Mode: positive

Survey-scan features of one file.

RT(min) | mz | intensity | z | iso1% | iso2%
17.37 | 546.497 | 2.8e1 | - | - | -
17.37 | 683.643 | 2.5e1 | - | - | -
17.37 | 146.981 | 2.4e1 | - | - | -
17.37 | 433.329 | 2.1e1 | - | - | -
17.38 | 629.570 | 5.5e1 | - | - | -
17.38 | 614.546 | 5.1e1 | - | - | -
17.38 | 704.689 | 4.8e1 | - | - | -
17.38 | 742.698 | 3.0e1 | - | - | -
17.38 | 585.615 | 2.0e1 | - | - | -
17.38 | 741.866 | 1.8e1 | - | - | -
17.38 | 619.451 | 1.6e1 | - | - | -
17.38 | 414.256 | 1.5e1 | - | - | -
17.38 | 124.086 | 1.4e1 | - | - | -
17.39 | 563.524 | 4.5e1 | - | - | -
17.39 | 689.673 | 3.9e1 | - | - | -
17.39 | 537.503 | 3.6e1 | - | - | -
17.39 | 494.471 | 2.6e1 | - | - | -
17.39 | 528.549 | 2.3e1 | - | - | -
17.39 | 505.445 | 2.0e1 | - | - | -
17.39 | 673.879 | 1.9e1 | - | - | -
17.39 | 718.702 | 5.2e1 | - | - | -
17.39 | 553.546 | 4.7e1 | - | - | -
17.39 | 338.337 | 4.5e1 | - | - | -
17.39 | 575.515 | 4.5e1 | - | - | -
17.39 | 673.637 | 3.8e1 | - | - | -
17.39 | 714.670 | 3.6e1 | - | - | -
17.39 | 823.547 | 3.5e1 | - | - | -
17.39 | 530.839 | 2.6e1 | - | - | -
17.39 | 938.782 | 1.4e1 | - | - | -
17.40 | 599.520 | 4.5e1 | - | - | -
17.40 | 655.594 | 3.6e1 | - | - | -
17.40 | 721.733 | 2.6e1 | - | - | -
17.40 | 559.490 | 2.5e1 | - | - | -
17.40 | 571.486 | 2.3e1 | - | - | -
17.40 | 530.458 | 2.3e1 | - | - | -
17.41 | 613.532 | 3.7e1 | - | - | -
17.41 | 326.881 | 2.2e1 | - | - | -
17.41 | 543.452 | 2.0e1 | - | - | -
17.41 | 666.825 | 1.6e1 | - | - | -
17.42 | 663.662 | 5.5e1 | - | - | -
17.42 | 273.163 | 5.0e1 | - | - | -
17.42 | 684.636 | 4.9e1 | - | - | -
17.42 | 603.555 | 4.7e1 | - | - | -
17.42 | 584.605 | 3.6e1 | - | - | -
17.42 | 217.104 | 2.2e1 | - | - | -
17.42 | 762.780 | 2.0e1 | - | - | -
17.42 | 773.791 | 2.0e1 | - | - | -
17.42 | 236.979 | 1.6e1 | - | - | -
17.42 | 1222.726 | 1.1e1 | - | - | -
17.43 | 702.684 | 5.2e1 | - | - | -
17.43 | 522.494 | 4.8e1 | - | - | -
17.43 | 600.534 | 4.4e1 | - | - | -
17.43 | 561.512 | 3.8e1 | - | - | -
17.43 | 535.488 | 3.8e1 | - | - | -
17.43 | 492.451 | 2.3e1 | - | - | -
17.43 | 644.913 | 1.6e1 | - | - | -
17.44 | 633.597 | 5.5e1 | - | - | -
17.44 | 510.494 | 4.8e1 | - | - | -
17.44 | 229.140 | 3.9e1 | - | - | -
17.44 | 627.553 | 3.8e1 | - | - | -
17.44 | 539.534 | 3.4e1 | - | - | -
17.44 | 712.663 | 3.3e1 | - | - | -
17.44 | 634.869 | 2.8e1 | - | - | -
17.44 | 702.854 | 2.2e1 | - | - | -
17.44 | 355.275 | 2.1e1 | - | - | -
17.44 | 527.547 | 1.9e1 | - | - | -
17.44 | 468.450 | 1.9e1 | - | - | -
17.44 | 530.467 | 1.3e1 | - | - | -
17.44 | 499.502 | 1.2e1 | - | - | -
17.44 | 589.545 | 5.0e1 | - | - | -
17.44 | 631.577 | 5.0e1 | - | - | -
17.44 | 700.666 | 4.6e1 | - | - | -
17.44 | 551.530 | 4.5e1 | - | - | -
17.44 | 587.532 | 3.8e1 | - | - | -
17.44 | 520.471 | 2.9e1 | - | - | -
17.44 | 570.595 | 2.9e1 | - | - | -
17.44 | 709.657 | 2.3e1 | - | - | -
17.44 | 715.692 | 2.0e1 | - | - | -
17.44 | 497.473 | 1.7e1 | - | - | -
17.44 | 102.092 | 1.7e1 | - | - | -
17.44 | 452.412 | 1.0e1 | - | - | -
17.45 | 617.563 | 5.1e1 | - | - | -
17.45 | 730.699 | 4.1e1 | - | - | -
17.45 | 586.529 | 3.5e1 | - | - | -
17.45 | 566.894 | 3.2e1 | - | - | -
17.45 | 146.977 | 2.4e1 | - | - | -
17.45 | 508.926 | 1.4e1 | - | - | -
17.46 | 565.546 | 5.3e1 | - | - | -
17.46 | 642.593 | 4.5e1 | - | - | -
17.46 | 637.642 | 4.4e1 | - | - | -
17.46 | 722.743 | 2.6e1 | - | - | -
17.47 | 549.507 | 4.1e1 | - | - | -
17.47 | 504.452 | 2.0e1 | - | - | -
17.47 | 259.151 | 1.7e1 | - | - | -
17.47 | 501.864 | 1.4e1 | - | - | -
17.48 | 563.527 | 4.3e1 | - | - | -
17.48 | 716.688 | 4.2e1 | - | - | -
17.48 | 689.648 | 3.8e1 | - | - | -
17.48 | 696.667 | 3.6e1 | - | - | -
17.48 | 612.547 | 3.5e1 | - | - | -
17.48 | 532.480 | 3.3e1 | - | - | -
17.48 | 710.650 | 3.1e1 | - | - | -
17.49 | 663.648 | 4.9e1 | - | - | -
17.49 | 1022.647 | 4.5e1 | - | - | -
17.49 | 600.550 | 4.5e1 | - | - | -
17.49 | 718.717 | 4.1e1 | - | - | -
17.49 | 698.642 | 3.8e1 | - | - | -
17.49 | 598.620 | 3.8e1 | - | - | -
17.49 | 625.642 | 3.5e1 | - | - | -
17.49 | 421.321 | 3.1e1 | - | - | -
17.49 | 528.540 | 2.8e1 | - | - | -
17.49 | 697.646 | 2.3e1 | - | - | -
17.49 | 197.978 | 2.3e1 | - | - | -
17.49 | 514.527 | 2.2e1 | - | - | -
17.49 | 500.513 | 2.0e1 | - | - | -
17.49 | 491.430 | 1.3e1 | - | - | -
17.49 | 501.405 | 1.2e1 | - | - | -
17.50 | 567.560 | 5.5e1 | - | - | -
17.50 | 589.536 | 5.1e1 | - | - | -
17.50 | 597.608 | 3.9e1 | - | - | -
17.50 | 304.975 | 3.7e1 | - | - | -
17.50 | 701.657 | 3.5e1 | - | - | -
17.50 | 719.687 | 3.3e1 | - | - | -
17.50 | 229.137 | 3.2e1 | - | - | -
17.50 | 685.637 | 2.8e1 | - | - | -
17.50 | 739.661 | 2.1e1 | - | - | -
17.50 | 628.571 | 5.2e1 | - | - | -
17.50 | 728.697 | 3.5e1 | - | - | -
17.50 | 508.484 | 3.4e1 | - | - | -
17.50 | 509.478 | 2.5e1 | - | - | -
17.50 | 722.407 | 1.6e1 | - | - | -
17.51 | 524.514 | 5.1e1 | - | - | -
17.51 | 649.637 | 5.1e1 | - | - | -
17.51 | 645.593 | 4.8e1 | - | - | -
17.51 | 691.684 | 3.2e1 | - | - | -
17.51 | 530.459 | 2.9e1 | - | - | -
17.51 | 583.478 | 2.0e1 | - | - | -
17.51 | 503.425 | 1.9e1 | - | - | -
17.52 | 656.604 | 5.1e1 | - | - | -
17.52 | 144.980 | 4.6e1 | - | - | -
17.52 | 601.537 | 3.9e1 | - | - | -
17.52 | 655.595 | 3.6e1 | - | - | -
17.52 | 584.602 | 3.4e1 | - | - | -
17.52 | 541.550 | 3.2e1 | - | - | -
17.52 | 537.513 | 3.2e1 | - | - | -
17.52 | 542.561 | 3.1e1 | - | - | -
17.52 | 703.696 | 2.7e1 | - | - | -
17.52 | 556.472 | 1.9e1 | - | - | -
17.53 | 581.578 | 5.2e1 | - | - | -
17.53 | 512.515 | 4.6e1 | - | - | -
17.53 | 629.563 | 4.4e1 | - | - | -
17.53 | 520.480 | 3.2e1 | - | - | -
17.53 | 705.703 | 3.2e1 | - | - | -
17.53 | 498.492 | 3.0e1 | - | - | -
17.53 | 724.682 | 2.5e1 | - | - | -
17.53 | 482.455 | 2.0e1 | - | - | -
17.53 | 545.490 | 1.9e1 | - | - | -
17.53 | 702.853 | 1.9e1 | - | - | -
17.53 | 102.090 | 1.8e1 | - | - | -
17.53 | 149.933 | 1.6e1 | - | - | -
17.53 | 555.456 | 1.1e1 | - | - | -
17.54 | 690.687 | 5.6e1 | - | - | -
17.54 | 534.496 | 5.5e1 | - | - | -
17.54 | 682.642 | 5.2e1 | - | - | -
17.54 | 642.583 | 5.2e1 | - | - | -
17.54 | 586.523 | 4.2e1 | - | - | -
17.54 | 716.680 | 4.1e1 | - | - | -
17.54 | 615.553 | 3.9e1 | - | - | -
17.54 | 569.575 | 3.8e1 | - | - | -
17.54 | 741.882 | 2.0e1 | - | - | -
17.54 | 1221.737 | 1.7e1 | - | - | -
17.54 | 693.580 | 1.4e1 | - | - | -
17.55 | 732.694 | 3.5e1 | - | - | -
17.55 | 570.600 | 2.8e1 | - | - | -
17.55 | 772.752 | 1.3e1 | - | - | -
17.55 | 633.605 | 5.2e1 | - | - | -
17.55 | 599.515 | 3.8e1 | - | - | -
17.55 | 496.479 | 2.3e1 | - | - | -
17.55 | 513.525 | 1.4e1 | - | - | -
17.55 | 466.418 | 1.2e1 | - | - | -
17.56 | 595.581 | 5.3e1 | - | - | -
17.56 | 182.189 | 4.1e1 | - | - | -
17.56 | 518.459 | 3.5e1 | - | - | -
17.56 | 556.579 | 3.4e1 | - | - | -
17.56 | 506.464 | 3.1e1 | - | - | -
17.56 | 726.671 | 3.0e1 | - | - | -
17.56 | 641.565 | 2.8e1 | - | - | -
17.56 | 742.698 | 2.6e1 | - | - | -
17.56 | 530.843 | 1.9e1 | - | - | -
17.56 | 530.469 | 1.8e1 | - | - | -
17.57 | 645.604 | 4.2e1 | - | - | -
17.57 | 730.711 | 3.6e1 | - | - | -
17.57 | 559.489 | 1.9e1 | - | - | -
17.57 | 543.447 | 1.7e1 | - | - | -
17.57 | 259.156 | 1.4e1 | - | - | -
17.58 | 666.675 | 5.6e1 | - | - | -
17.58 | 673.629 | 4.0e1 | - | - | -
17.58 | 522.500 | 3.9e1 | - | - | -
17.58 | 186.147 | 3.7e1 | - | - | -
17.58 | 643.596 | 3.4e1 | - | - | -
17.58 | 671.608 | 2.7e1 | - | - | -
17.58 | 558.491 | 2.5e1 | - | - | -
17.58 | 528.540 | 2.0e1 | - | - | -
17.58 | 902.711 | 1.8e1 | - | - | -
17.58 | 527.536 | 1.7e1 | - | - | -
17.58 | 541.556 | 1.7e1 | - | - | -
17.58 | 1023.635 | 1.7e1 | - | - | -
17.59 | 129.988 | 5.2e1 | - | - | -
17.59 | 602.543 | 5.1e1 | - | - | -
17.59 | 732.737 | 4.2e1 | - | - | -
17.59 | 628.578 | 3.9e1 | - | - | -
17.59 | 326.876 | 3.8e1 | - | - | -
17.59 | 781.180 | 2.6e1 | - | - | -
17.59 | 571.476 | 2.4e1 | - | - | -
17.59 | 531.466 | 2.0e1 | - | - | -
17.59 | 697.635 | 1.6e1 | - | - | -
17.60 | 548.508 | 5.4e1 | - | - | -
17.60 | 686.648 | 5.1e1 | 1 | 53 | -
17.60 | 273.165 | 4.4e1 | - | - | -
17.60 | 666.579 | 4.4e1 | - | - | -
17.60 | 597.600 | 3.4e1 | - | - | -
17.60 | 780.729 | 1.6e1 | - | - | -
17.60 | 147.933 | 1.4e1 | - | - | -
17.61 | 105.956 | 4.5e1 | - | - | -
17.61 | 633.595 | 4.4e1 | - | - | -
17.61 | 102.127 | 4.4e1 | - | - | -
17.61 | 100.112 | 4.2e1 | - | - | -
17.61 | 613.538 | 3.2e1 | - | - | -
17.61 | 695.649 | 2.6e1 | - | - | -
17.61 | 145.983 | 2.3e1 | - | - | -
17.61 | 471.325 | 2.2e1 | - | - | -
17.61 | 442.299 | 2.0e1 | - | - | -
17.61 | 229.141 | 3.2e1 | - | - | -
17.61 | 583.598 | 2.7e1 | - | - | -
17.61 | 861.692 | 1.2e1 | - | - | -
17.62 | 637.628 | 5.1e1 | - | - | -
17.62 | 574.531 | 4.1e1 | - | - | -
17.62 | 666.811 | 4.1e1 | - | - | -
17.62 | 530.836 | 3.6e1 | - | - | -
17.62 | 575.530 | 3.3e1 | - | - | -
17.62 | 730.683 | 3.2e1 | - | - | -
17.62 | 530.465 | 2.3e1 | - | - | -
17.62 | 508.926 | 2.1e1 | - | - | -
17.62 | 455.318 | 1.7e1 | - | - | -
17.63 | 673.876 | 5.0e1 | - | - | -
17.63 | 598.532 | 3.2e1 | - | - | -
17.63 | 909.787 | 3.0e1 | - | - | -
17.64 | 945.836 | 4.1e1 | - | - | -
17.65 | 694.689 | 3.3e1 | - | - | -
17.65 | 611.632 | 3.2e1 | - | - | -
17.65 | 526.532 | 3.0e1 | - | - | -
17.65 | 598.819 | 2.4e1 | - | - | -
17.65 | 597.617 | 1.9e1 | - | - | -
17.66 | 1142.722 | 4.1e1 | - | - | -
17.66 | 617.571 | 3.6e1 | - | - | -
17.66 | 1008.787 | 2.2e1 | - | - | -
17.66 | 217.104 | 2.2e1 | - | - | -
17.66 | 796.763 | 2.2e1 | - | - | -
17.66 | 1249.735 | 1.9e1 | - | - | -
17.66 | 1278.709 | 5.3e1 | - | - | -
17.66 | 633.602 | 4.4e1 | - | - | -
17.66 | 1081.804 | 3.7e1 | - | - | -
17.66 | 539.526 | 2.9e1 | - | - | -
17.66 | 669.595 | 2.4e1 | - | - | -
17.66 | 1385.701 | 2.2e1 | - | - | -
17.66 | 1016.775 | 2.0e1 | - | - | -
17.67 | 1074.752 | 4.6e1 | 1 | 51 | -
17.67 | 1217.769 | 3.9e1 | - | - | -
17.67 | 675.654 | 3.2e1 | - | - | -
17.67 | 1346.698 | 3.0e1 | - | - | -
17.67 | 584.596 | 2.6e1 | - | - | -
17.67 | 804.806 | 1.7e1 | - | - | -
17.68 | 1246.754 | 5.5e1 | - | - | -
17.68 | 668.638 | 5.3e1 | - | - | -
17.68 | 1221.742 | 4.3e1 | - | - | -
17.68 | 628.569 | 4.0e1 | - | - | -
17.68 | 682.631 | 3.8e1 | - | - | -
17.68 | 534.496 | 3.6e1 | - | - | -
17.68 | 1382.715 | 3.5e1 | - | - | -
17.68 | 583.589 | 2.7e1 | - | - | -
17.68 | 1126.761 | 1.9e1 | - | - | -
17.69 | 537.903 | 5.2e1 | - | - | -
17.69 | 720.692 | 4.8e1 | - | - | -
17.69 | 655.592 | 3.5e1 | - | - | -
17.69 | 710.675 | 3.2e1 | - | - | -
17.69 | 1285.764 | 3.2e1 | - | - | -
17.69 | 431.920 | 2.8e1 | - | - | -
17.69 | 531.458 | 2.6e1 | - | - | -
17.69 | 544.487 | 2.6e1 | - | - | -
17.69 | 1076.771 | 2.2e1 | - | - | -
17.69 | 954.763 | 1.6e1 | - | - | -
17.69 | 1211.726 | 1.3e1 | - | - | -
17.70 | 1314.741 | 4.9e1 | - | - | -
17.70 | 661.625 | 3.4e1 | - | - | -
17.70 | 1414.685 | 2.6e1 | - | - | -
17.70 | 1550.654 | 2.6e1 | - | - | -
17.70 | 939.754 | 2.2e1 | - | - | -
17.70 | 494.454 | 1.9e1 | - | - | -
17.70 | 740.844 | 1.8e1 | - | - | -
17.70 | 644.912 | 1.6e1 | - | - | -
17.71 | 1006.745 | 4.6e1 | - | - | -
17.71 | 413.265 | 3.7e1 | - | - | -
17.71 | 1618.616 | 2.7e1 | - | - | -
17.71 | 1247.753 | 2.5e1 | - | - | -
17.71 | 681.604 | 2.2e1 | - | - | -
17.71 | 1482.655 | 1.8e1 | - | - | -
17.72 | 704.675 | 5.1e1 | - | - | -
17.72 | 1074.733 | 3.8e1 | - | - | -
17.72 | 641.572 | 3.8e1 | - | - | -
17.72 | 673.646 | 2.9e1 | - | - | -
17.72 | 229.136 | 2.5e1 | - | - | -
17.72 | 635.869 | 2.4e1 | - | - | -
17.72 | 446.889 | 2.3e1 | - | - | -
17.72 | 215.120 | 2.2e1 | - | - | -
17.72 | 499.899 | 1.9e1 | - | - | -
17.72 | 603.556 | 5.6e1 | - | - | -
17.72 | 658.623 | 5.0e1 | - | - | -
17.72 | 538.525 | 4.9e1 | - | - | -
17.72 | 629.565 | 4.4e1 | - | - | -
17.72 | 657.590 | 3.7e1 | - | - | -
17.72 | 1353.753 | 2.8e1 | - | - | -
17.72 | 871.778 | 1.9e1 | - | - | -
17.72 | 530.457 | 1.6e1 | - | - | -
17.73 | 621.606 | 5.1e1 | - | - | -
17.73 | 617.560 | 5.1e1 | - | - | -
17.73 | 522.488 | 4.4e1 | - | - | -
17.73 | 1149.792 | 3.3e1 | - | - | -
17.73 | 242.925 | 3.0e1 | - | - | -
17.73 | 567.898 | 2.4e1 | - | - | -
17.73 | 576.920 | 2.1e1 | - | - | -
17.74 | 686.635 | 5.4e1 | - | - | -
17.74 | 593.575 | 5.0e1 | - | - | -
17.74 | 647.619 | 4.9e1 | - | - | -
17.74 | 1045.779 | 3.1e1 | - | - | -
17.74 | 413.270 | 2.8e1 | - | - | -
17.74 | 939.773 | 2.5e1 | - | - | -
17.75 | 530.836 | 3.5e1 | - | - | -
17.75 | 1210.711 | 3.4e1 | - | - | -
17.75 | 659.621 | 3.3e1 | - | - | -
17.75 | 696.646 | 3.1e1 | - | - | -
17.75 | 780.872 | 2.1e1 | - | - | -
17.76 | 652.651 | 5.2e1 | - | - | -
17.76 | 821.547 | 5.2e1 | - | - | -
17.76 | 538.532 | 5.1e1 | - | - | -
17.76 | 623.630 | 4.9e1 | - | - | -
17.76 | 633.614 | 4.7e1 | - | - | -
17.76 | 601.529 | 4.2e1 | - | - | -
17.76 | 627.555 | 3.9e1 | - | - | -
17.76 | 441.300 | 3.7e1 | - | - | -
17.76 | 909.778 | 2.8e1 | - | - | -
17.76 | 1113.742 | 2.4e1 | - | - | -
17.76 | 923.028 | 1.9e1 | - | - | -
17.77 | 644.604 | 5.5e1 | - | - | -
17.77 | 536.509 | 5.4e1 | - | - | -
17.77 | 663.640 | 4.8e1 | - | - | -
17.77 | 567.560 | 4.1e1 | - | - | -
17.77 | 643.596 | 3.5e1 | - | - | -
17.77 | 547.486 | 2.8e1 | - | - | -
17.77 | 506.451 | 2.0e1 | - | - | -
17.77 | 621.428 | 5.6e1 | - | - | -
17.77 | 615.555 | 5.1e1 | - | - | -
17.77 | 605.565 | 5.1e1 | - | - | -
17.77 | 577.542 | 4.5e1 | - | - | -
17.77 | 534.489 | 3.6e1 | - | - | -
17.77 | 229.142 | 3.1e1 | - | - | -
17.77 | 599.522 | 3.0e1 | - | - | -
17.77 | 523.487 | 2.9e1 | - | - | -
17.77 | 665.570 | 2.8e1 | - | - | -
17.77 | 514.531 | 2.6e1 | - | - | -
17.77 | 572.510 | 2.1e1 | - | - | -
17.77 | 848.866 | 2.0e1 | - | - | -
17.78 | 562.527 | 5.6e1 | - | - | -
17.78 | 651.645 | 4.8e1 | - | - | -
17.78 | 670.612 | 4.2e1 | - | - | -
17.78 | 537.514 | 3.1e1 | - | - | -
17.78 | 510.504 | 3.1e1 | - | - | -
17.78 | 570.586 | 2.9e1 | - | - | -
17.79 | 588.540 | 5.5e1 | - | - | -
17.79 | 728.704 | 3.7e1 | - | - | -
17.79 | 575.519 | 3.6e1 | - | - | -
17.79 | 518.465 | 2.0e1 | - | - | -
17.80 | 665.668 | 4.6e1 | - | - | -
17.82 | 102.507 | 4.9e1 | - | - | -
17.83 | 375.788 | 4.8e1 | - | - | -
17.83 | 146.984 | 4.3e1 | - | - | -
17.83 | 471.729 | 2.9e1 | - | - | -
17.83 | 109.965 | 2.1e1 | - | - | -
17.83 | 249.880 | 5.1e1 | - | - | -
17.83 | 183.964 | 4.6e1 | - | - | -
17.83 | 240.888 | 4.5e1 | - | - | -
17.83 | 342.811 | 4.3e1 | - | - | -
17.83 | 399.810 | 3.3e1 | - | - | -
17.83 | 360.809 | 3.2e1 | - | - | -
17.83 | 124.959 | 3.1e1 | - | - | -
17.84 | 356.823 | 2.7e1 | - | - | -
17.84 | 155.978 | 2.4e1 | - | - | -
17.85 | 108.961 | 2.1e1 | - | - | -
17.85 | 224.982 | 1.3e1 | - | - | -
17.86 | 117.932 | 1.6e1 | - | - | -
17.87 | 359.807 | 2.2e1 | - | - | -
